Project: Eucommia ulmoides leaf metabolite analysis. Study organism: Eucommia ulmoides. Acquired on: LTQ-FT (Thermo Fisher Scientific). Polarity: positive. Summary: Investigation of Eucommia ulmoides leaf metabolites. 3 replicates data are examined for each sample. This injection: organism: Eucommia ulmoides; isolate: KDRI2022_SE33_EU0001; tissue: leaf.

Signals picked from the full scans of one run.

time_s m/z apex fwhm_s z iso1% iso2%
1876 474.197 1.9e4 9 - - -
1876 479.153 1.8e4 14 - - -
1876 386.239 1.8e4 9 - - -
1878 741.183 2.3e4 17 1 47 -
1881 567.135 6.9e4 12 - - -
1881 377.042 3.8e4 29 1 9 -
1881 589.117 2.1e4 12 - - -
1881 581.163 1.4e4 10 - - -
1883 603.133 6.3e4 12 - - -
1883 581.128 3.6e4 10 1 14 -
1883 581.141 3.5e4 10 - - -
1883 546.195 2.9e4 13 1 25 -
1883 524.195 2.4e4 13 1 19 -
1883 524.206 2.0e4 13 - - -
1883 290.575 1.7e4 10 - - -
1886 769.220 6.8e4 13 1 43 -
1886 786.247 6.6e4 15 1 37 -
1886 791.202 5.4e4 15 1 39 -
1886 812.336 1.6e4 13 - - -
1886 786.205 1.5e4 15 - - -
1886 791.187 1.5e4 10 1 21 -
1886 786.232 1.4e4 13 - - -
1886 791.160 1.3e4 15 1 35 -
1886 553.323 1.3e4 8 - - -
1888 817.290 1.7e4 24 - - -
1891 387.165 5.7e4 9 1 26 -
1891 409.147 4.7e4 12 - - -
1891 404.192 4.6e4 9 1 26 -
1891 913.310 3.2e4 9 1 47 -
1893 379.100 2.9e4 10 - - -
1893 374.145 1.5e4 10 - - -
1895 529.262 5.7e4 12 1 31 -
1895 524.307 4.7e4 12 1 24 -
1895 507.280 3.5e4 12 1 29 -
1895 390.134 3.0e4 11 - - -
1895 375.237 1.5e4 8 - - -
1899 527.239 3.9e4 11 1 24 15
1899 252.628 3.4e4 7 - - -
1899 263.623 1.9e4 11 - - -
1899 263.618 1.4e4 11 - - -
